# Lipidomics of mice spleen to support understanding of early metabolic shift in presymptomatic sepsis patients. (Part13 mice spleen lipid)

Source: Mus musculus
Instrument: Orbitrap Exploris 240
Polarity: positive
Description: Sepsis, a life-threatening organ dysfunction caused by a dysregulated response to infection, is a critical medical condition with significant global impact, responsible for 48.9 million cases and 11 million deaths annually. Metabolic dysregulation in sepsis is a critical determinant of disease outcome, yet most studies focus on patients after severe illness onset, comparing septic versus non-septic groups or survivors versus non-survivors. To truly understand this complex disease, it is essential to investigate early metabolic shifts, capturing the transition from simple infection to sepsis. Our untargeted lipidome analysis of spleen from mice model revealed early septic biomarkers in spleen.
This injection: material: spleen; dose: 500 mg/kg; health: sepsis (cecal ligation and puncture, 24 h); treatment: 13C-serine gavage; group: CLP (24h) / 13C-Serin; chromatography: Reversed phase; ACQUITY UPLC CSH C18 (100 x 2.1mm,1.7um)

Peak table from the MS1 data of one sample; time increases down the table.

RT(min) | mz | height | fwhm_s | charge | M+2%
13.09 | 1049.210 | 3.0e5 | 7 | - | -
13.09 | 804.490 | 2.2e5 | 11 | 1 | -
13.09 | 1089.249 | 2.0e5 | 7 | 1 | -
13.10 | 908.238 | 1.3e6 | 6 | 1 | 76
13.10 | 720.554 | 3.3e5 | 6 | 1 | -
13.10 | 484.384 | 2.5e5 | 10 | - | -
13.10 | 785.653 | 2.3e5 | 7 | - | -
13.10 | 892.543 | 1.9e5 | 11 | 1 | -
13.11 | 730.575 | 3.4e5 | 7 | 1 | -
13.12 | 1164.286 | 4.4e5 | 4 | 1 | -
13.12 | 1162.287 | 3.5e5 | 4 | 1 | -
13.13 | 610.541 | 7.8e5 | 5 | 1 | -
13.13 | 1138.252 | 5.8e5 | 5 | 1 | -
13.13 | 1193.316 | 5.3e5 | 5 | 1 | -
13.13 | 723.533 | 5.2e5 | 8 | - | -
13.13 | 1311.250 | 3.8e5 | 3 | 1 | 85
13.13 | 631.470 | 3.8e5 | 4 | 1 | -
13.13 | 1255.190 | 3.7e5 | 4 | 1 | -
13.13 | 760.058 | 3.0e5 | 4 | - | -
13.13 | 424.363 | 2.9e5 | 10 | - | -
13.13 | 753.059 | 2.8e5 | 4 | - | -
13.13 | 1120.224 | 2.4e5 | 4 | 1 | -
13.13 | 811.100 | 2.0e5 | 4 | - | -
13.13 | 1118.225 | 2.0e5 | 5 | 1 | -
13.14 | 651.145 | 1.0e6 | 4 | - | -
13.14 | 834.258 | 6.7e5 | 4 | 1 | 79
13.14 | 615.496 | 6.6e5 | 5 | - | -
13.14 | 482.405 | 4.8e5 | 8 | 1 | -
13.14 | 685.436 | 3.8e5 | 7 | - | -
13.14 | 797.182 | 3.8e5 | 3 | - | -
13.14 | 796.182 | 3.6e5 | 3 | - | -
13.14 | 371.241 | 3.1e5 | 7 | - | -
13.14 | 1058.258 | 2.8e5 | 5 | - | -
13.14 | 468.390 | 2.8e5 | 14 | - | -
13.14 | 858.043 | 2.5e5 | 3 | - | -
13.15 | 652.147 | 8.0e5 | 3 | 1 | -
13.15 | 556.442 | 4.0e5 | 6 | - | -
13.15 | 496.421 | 2.5e5 | 10 | - | -
13.16 | 741.547 | 8.8e5 | 3 | - | -
13.18 | 778.575 | 2.0e6 | 4 | - | -
13.18 | 739.547 | 1.5e6 | 6 | - | -
13.18 | 752.556 | 1.1e6 | 6 | - | -
13.18 | 857.633 | 7.5e5 | 3 | - | -
13.19 | 1106.334 | 1.8e6 | 5 | - | -
13.19 | 1037.269 | 1.4e6 | 4 | - | -
13.19 | 754.575 | 1.3e6 | 7 | - | -
13.19 | 770.817 | 1.3e6 | 8 | - | -
13.19 | 371.101 | 1.2e6 | 5 | - | -
13.19 | 1088.323 | 1.1e6 | 5 | - | -
13.19 | 806.094 | 1.0e6 | 6 | - | -
13.19 | 704.780 | 9.2e5 | 3 | - | -
13.19 | 757.555 | 8.5e5 | 5 | 2 | -
13.19 | 227.452 | 6.5e5 | 3 | - | -
13.20 | 268.979 | 1.8e6 | 4 | - | -
13.20 | 810.595 | 1.7e6 | 5 | 1 | 71
13.20 | 285.010 | 1.3e6 | 4 | - | -
13.20 | 790.581 | 1.2e6 | 9 | - | -
13.20 | 779.947 | 1.1e6 | 8 | - | -
13.20 | 756.635 | 1.1e6 | 4 | - | -
13.20 | 1192.316 | 1.1e6 | 8 | - | -
13.20 | 796.085 | 1.1e6 | 8 | - | -
13.20 | 268.081 | 1.0e6 | 4 | - | -
13.20 | 770.564 | 1.0e6 | 7 | - | -
13.20 | 268.581 | 1.0e6 | 4 | - | -
13.20 | 787.078 | 1.0e6 | 8 | - | -
13.20 | 718.530 | 1.0e6 | 5 | - | -
13.20 | 268.331 | 1.0e6 | 3 | - | -
13.20 | 225.043 | 9.7e5 | 3 | - | -
13.20 | 774.321 | 9.5e5 | 6 | - | -
13.20 | 732.543 | 9.2e5 | 7 | - | -
13.20 | 308.026 | 9.2e5 | 3 | - | -
13.20 | 445.120 | 9.1e5 | 5 | - | -
13.20 | 914.672 | 8.5e5 | 5 | - | -
13.20 | 765.569 | 7.6e5 | 7 | - | -
13.20 | 368.425 | 6.6e5 | 25 | - | -
13.20 | 438.379 | 5.9e5 | 21 | - | -
13.21 | 1134.255 | 2.3e6 | 5 | - | -
13.21 | 768.552 | 1.7e6 | 5 | 1 | -
13.21 | 789.079 | 1.6e6 | 5 | - | -
13.21 | 774.569 | 1.4e6 | 7 | - | -
13.21 | 779.576 | 1.2e6 | 6 | - | -
13.21 | 778.616 | 1.2e6 | 5 | - | -
13.21 | 825.105 | 1.1e6 | 5 | - | -
13.21 | 805.216 | 1.1e6 | 4 | - | -
13.21 | 1190.317 | 1.0e6 | 7 | - | -
13.21 | 836.957 | 9.9e5 | 5 | - | -
13.21 | 759.563 | 9.7e5 | 10 | - | -
13.21 | 794.083 | 8.3e5 | 10 | - | -
13.21 | 1086.320 | 6.9e5 | 5 | - | -
13.22 | 1026.284 | 2.3e6 | 4 | - | -
13.22 | 830.609 | 1.8e6 | 3 | - | -
13.22 | 843.617 | 1.3e6 | 5 | - | -
13.22 | 832.610 | 1.3e6 | 7 | - | -
13.22 | 745.548 | 1.2e6 | 7 | - | -
13.22 | 890.661 | 1.2e6 | 7 | - | -
13.22 | 779.824 | 8.5e5 | 3 | - | -
13.22 | 807.347 | 7.2e5 | 7 | - | -
13.22 | 840.119 | 7.2e5 | 8 | - | -
13.22 | 741.673 | 6.8e5 | 6 | - | -
13.23 | 596.597 | 1.0e6 | 5 | - | -
